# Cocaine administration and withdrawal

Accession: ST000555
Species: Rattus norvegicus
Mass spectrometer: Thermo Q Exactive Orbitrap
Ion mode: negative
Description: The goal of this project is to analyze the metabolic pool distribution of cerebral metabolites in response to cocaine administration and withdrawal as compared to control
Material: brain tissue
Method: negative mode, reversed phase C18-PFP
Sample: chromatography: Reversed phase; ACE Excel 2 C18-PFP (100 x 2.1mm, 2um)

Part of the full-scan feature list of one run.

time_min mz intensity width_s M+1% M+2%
6.20 637.9 1.2e4 9 - -
6.20 786.0 1.1e4 4 - -
6.20 671.2 9.6e3 3 - -
6.20 935.7 8.7e3 11 - -
6.20 642.4 8.2e3 4 - -
6.20 369.3 8.1e3 3 - -
6.20 699.4 7.1e3 3 - -
6.20 673.6 7.0e3 8 - -
6.20 751.2 6.8e3 4 - -
6.20 768.3 5.8e3 4 - -
6.20 542.0 5.5e3 4 - -
6.20 905.2 2.3e4 13 64 -
6.20 940.3 1.6e4 3 - -
6.20 925.7 1.5e4 7 52 -
6.20 952.5 1.1e4 5 - -
6.20 749.5 8.7e3 10 - -
6.20 826.1 8.4e3 2 - -
6.20 228.4 8.1e3 8 - -
6.20 814.4 7.4e3 4 - -
6.20 608.8 5.5e3 4 - -
6.21 890.3 3.5e4 7 72 -
6.21 914.4 3.1e4 5 - -
6.21 924.7 1.5e4 4 - -
6.21 929.4 1.3e4 2 - -
6.21 754.0 1.1e4 8 - -
6.21 845.0 8.7e3 6 - -
6.21 826.7 8.1e3 3 - -
6.21 887.3 7.0e3 7 - -
6.21 651.7 6.4e3 3 - -
6.21 870.9 5.7e3 8 - -
6.22 441.4 2.1e4 2 - -
6.22 903.4 1.8e4 4 - -
6.22 658.2 1.6e4 4 - -
6.22 866.2 1.4e4 5 - -
6.22 898.2 1.4e4 4 - -
6.22 989.6 1.2e4 4 - -
6.22 636.9 1.2e4 3 - -
6.22 877.5 1.1e4 3 - -
6.22 946.1 1.0e4 4 - -
6.22 770.4 1.0e4 4 - -
6.22 867.5 8.9e3 4 - -
6.22 779.3 7.6e3 10 - -
6.22 392.7 7.5e3 12 - -
6.22 934.5 6.7e3 5 - -
6.22 948.2 6.5e3 3 - -
6.22 627.7 6.1e3 3 - -
6.23 807.0 1.3e4 3 - -
6.23 425.3 1.3e4 2 24 -
6.23 861.1 1.2e4 5 - -
6.23 888.5 1.2e4 8 - -
6.23 806.1 1.1e4 6 - -
6.23 972.4 1.0e4 4 - -
6.23 936.7 9.3e3 2 - -
6.23 839.0 8.0e3 3 - -
6.23 847.4 7.3e3 4 - -
6.23 653.0 6.8e3 4 - -
6.23 558.1 6.2e3 3 - -
6.23 851.0 5.9e3 5 - -
6.24 842.8 2.2e4 3 52 -
6.24 884.5 1.7e4 7 - -
6.24 855.2 1.6e4 5 - -
6.24 771.1 1.6e4 3 - -
6.24 949.7 1.5e4 4 - -
6.24 629.5 1.5e4 11 - -
6.24 940.7 1.4e4 2 - -
6.24 656.8 1.0e4 3 - -
6.24 728.6 9.9e3 6 - -
6.24 913.1 9.6e3 5 - -
6.24 753.3 9.0e3 3 - -
6.24 987.3 8.4e3 3 - -
6.24 954.0 8.0e3 7 76 -
6.24 836.4 7.4e3 5 - -
6.24 642.7 6.8e3 3 - -
6.24 813.7 6.7e3 2 - -
6.24 712.6 5.9e3 5 - -
6.24 603.6 5.5e3 3 - -
6.24 778.3 2.2e4 3 - -
6.24 857.5 2.0e4 5 - -
6.24 843.2 1.7e4 4 66 -
6.24 950.5 1.7e4 4 62 -
6.24 853.5 1.2e4 2 - -
6.24 879.6 1.2e4 2 59 -
6.24 961.5 1.2e4 4 48 -
6.24 918.5 9.7e3 7 89 -
6.24 896.3 8.3e3 3 - -
6.24 322.4 6.2e3 10 - -
6.24 957.8 6.1e3 6 - -
6.24 710.8 6.0e3 5 - -
6.25 891.0 1.9e4 3 79 -
6.25 906.2 1.9e4 3 - -
6.25 398.9 1.8e4 4 19 -
6.25 355.0 1.7e4 3 - -
6.25 974.1 1.7e4 2 43 -
6.25 935.1 1.1e4 3 - -
6.25 910.1 9.8e3 2 - -
6.25 752.2 9.2e3 4 - -
6.25 997.2 8.9e3 6 82 -
6.25 867.1 8.6e3 4 - -
6.25 958.9 7.9e3 6 - -
6.25 910.5 7.8e3 5 - -
6.25 799.2 7.2e3 4 - -
6.25 973.2 7.2e3 4 - -
6.25 354.5 7.2e3 7 - -
6.25 958.3 6.2e3 5 - -
6.25 734.3 6.1e3 2 - -
6.26 356.1 1.4e4 6 - -
6.26 946.9 1.2e4 3 - -
6.26 920.7 1.1e4 4 - -
6.26 983.7 9.5e3 5 77 -
6.26 989.0 9.1e3 6 66 -
6.26 991.0 8.8e3 5 - -
6.26 970.5 8.7e3 4 - -
6.26 868.3 8.0e3 3 - -
6.26 440.0 7.9e3 7 - -
6.26 908.6 7.3e3 4 - -
6.26 804.0 6.2e3 4 - -
6.26 454.1 6.2e3 6 - -
6.26 644.8 6.1e3 3 - -
6.26 123.0 5.7e3 7 - -
6.27 334.8 2.5e4 5 - -
6.27 930.6 1.2e4 3 - -
6.27 101.0 1.1e4 14 - -
6.27 655.0 9.0e3 6 53 -
6.27 967.1 8.9e3 4 - -
6.27 813.3 6.8e3 3 - -
6.27 454.6 6.7e3 6 - -
6.27 372.8 5.9e3 8 - -
6.27 897.1 5.9e3 3 - -
6.27 484.7 2.9e4 4 12 -
6.27 185.0 1.5e4 11 - -
6.27 612.9 1.4e4 3 - -
6.27 188.9 1.4e4 6 16 -
6.27 167.0 1.3e4 9 - -
6.27 416.9 1.0e4 6 44 -
6.27 590.6 9.9e3 4 - -
6.27 295.0 9.2e3 4 - -
6.27 840.6 7.2e3 2 - -
6.27 696.8 7.1e3 2 37 -
6.27 498.8 7.0e3 5 38 -
6.27 206.4 5.6e3 3 - -
6.28 356.7 3.3e4 6 9 -
6.28 440.6 2.5e4 6 - -
6.28 272.8 2.1e4 6 - -
6.28 378.7 1.7e4 4 - -
6.28 506.9 1.6e4 5 - -
6.28 145.0 1.1e4 8 - -
6.28 389.7 8.3e3 4 - -
6.28 348.8 6.7e3 4 - -
6.28 568.4 5.4e3 5 - -
6.29 250.7 1.8e4 7 - -
6.29 370.7 1.5e4 5 - -
6.29 228.8 1.1e4 7 - -
6.29 286.8 9.7e3 6 - -
6.29 206.9 6.6e3 4 - -
6.29 418.9 5.9e3 4 - -
6.30 264.6 8.5e3 6 - -
6.30 520.6 6.0e3 5 - -
6.31 436.9 7.5e3 7 - -
6.34 350.8 6.5e3 5 - -
6.35 266.9 5.6e3 5 - -
